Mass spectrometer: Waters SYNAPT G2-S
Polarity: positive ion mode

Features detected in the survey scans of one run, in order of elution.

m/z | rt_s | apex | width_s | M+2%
219.933 | 26 | 2.2e2 | 16 | -
227.886 | 30 | 3.2e2 | 19 | -
172.097 | 51 | 1.7e3 | 22 | -
114.092 | 51 | 1.6e3 | 17 | -
253.078 | 51 | 1.5e3 | 13 | -
146.027 | 51 | 1.3e3 | 17 | -
148.061 | 51 | 1.2e3 | 25 | -
238.094 | 51 | 1.2e3 | 20 | -
156.102 | 51 | 1.2e3 | 17 | -
162.077 | 51 | 1.0e3 | 25 | -
353.084 | 54 | 1.3e3 | 15 | -
145.967 | 59 | 1.3e3 | 16 | -
299.932 | 59 | 1.1e3 | 20 | -
163.086 | 59 | 1.0e3 | 16 | -
261.988 | 59 | 9.0e2 | 16 | -
223.938 | 59 | 8.4e2 | 12 | -
242.982 | 59 | 7.5e2 | 16 | -
101.977 | 59 | 7.3e2 | 20 | -
354.129 | 59 | 5.4e2 | 16 | -
230.103 | 62 | 1.8e3 | 23 | -
181.097 | 62 | 1.7e3 | 23 | -
325.054 | 62 | 1.6e3 | 33 | -
168.029 | 62 | 1.4e3 | 20 | -
173.961 | 62 | 1.4e3 | 20 | -
236.016 | 62 | 1.4e3 | 25 | -
311.073 | 62 | 1.3e3 | 12 | -
186.991 | 62 | 7.4e2 | 28 | -
155.951 | 62 | 6.3e2 | 12 | -
131.951 | 62 | 6.0e2 | 33 | -
111.008 | 62 | 5.8e2 | 25 | -
385.116 | 62 | 4.2e2 | 28 | -
124.992 | 66 | 9.9e2 | 25 | -
211.107 | 66 | 9.0e2 | 20 | -
111.044 | 66 | 3.3e2 | 24 | -
309.082 | 66 | 3.0e2 | 40 | -
253.116 | 70 | 6.3e2 | 28 | -
139.988 | 70 | 4.0e2 | 36 | -
222.039 | 74 | 1.1e3 | 32 | -
141.959 | 74 | 8.7e2 | 48 | -
167.080 | 74 | 7.4e2 | 24 | -
126.972 | 74 | 6.1e2 | 39 | -
182.045 | 74 | 6.1e2 | 16 | -
274.165 | 74 | 5.9e2 | 16 | -
153.912 | 74 | 5.5e2 | 40 | -
112.956 | 74 | 4.6e2 | 48 | -
191.941 | 74 | 4.2e2 | 28 | -
169.907 | 74 | 3.4e2 | 24 | -
357.106 | 79 | 6.3e2 | 20 | -
177.957 | 79 | 6.2e2 | 48 | -
266.065 | 79 | 5.2e2 | 16 | -
209.928 | 79 | 4.1e2 | 24 | -
167.917 | 79 | 3.9e2 | 28 | -
194.938 | 79 | 3.6e2 | 40 | -
161.099 | 79 | 3.6e2 | 36 | -
110.009 | 79 | 3.4e2 | 24 | -
166.960 | 79 | 3.0e2 | 28 | -
143.082 | 82 | 1.2e3 | 16 | -
303.986 | 82 | 1.0e3 | 24 | -
156.139 | 82 | 8.1e2 | 16 | -
242.010 | 82 | 8.0e2 | 20 | -
185.042 | 82 | 7.4e2 | 20 | -
273.058 | 82 | 7.3e2 | 40 | -
215.972 | 82 | 6.4e2 | 28 | -
143.001 | 82 | 5.3e2 | 36 | -
140.047 | 82 | 3.6e2 | 23 | -
189.016 | 82 | 3.3e2 | 24 | -
261.098 | 87 | 1.6e3 | 20 | -
130.967 | 87 | 4.6e2 | 44 | -
115.966 | 87 | 4.3e2 | 33 | -
142.967 | 87 | 3.3e2 | 23 | -
124.087 | 87 | 3.3e2 | 20 | -
148.040 | 90 | 1.3e3 | 36 | -
136.049 | 90 | 6.7e2 | 20 | -
164.986 | 90 | 5.5e2 | 23 | -
182.997 | 90 | 5.0e2 | 28 | -
414.269 | 90 | 4.7e2 | 36 | -
197.901 | 90 | 3.8e2 | 23 | -
100.957 | 90 | 3.7e2 | 23 | -
187.127 | 90 | 3.4e2 | 16 | -
245.895 | 90 | 3.1e2 | 20 | -
164.035 | 90 | 3.1e2 | 24 | -
159.065 | 94 | 1.4e3 | 23 | -
295.089 | 94 | 1.4e3 | 12 | -
268.910 | 94 | 6.2e2 | 31 | -
423.089 | 94 | 5.9e2 | 12 | -
218.928 | 94 | 5.5e2 | 36 | -
181.933 | 94 | 4.5e2 | 20 | -
208.944 | 94 | 4.3e2 | 39 | -
156.043 | 94 | 3.2e2 | 20 | -
169.061 | 98 | 1.3e3 | 20 | -
135.030 | 98 | 9.5e2 | 25 | -
223.907 | 98 | 5.7e2 | 31 | -
144.992 | 98 | 5.5e2 | 36 | -
159.957 | 98 | 5.4e2 | 31 | -
190.934 | 102 | 9.5e2 | 41 | -
180.102 | 107 | 1.8e3 | 52 | -
237.086 | 110 | 1.7e3 | 20 | -
131.050 | 110 | 1.6e3 | 20 | -
163.061 | 110 | 1.3e3 | 29 | -
244.062 | 110 | 1.1e3 | 25 | -
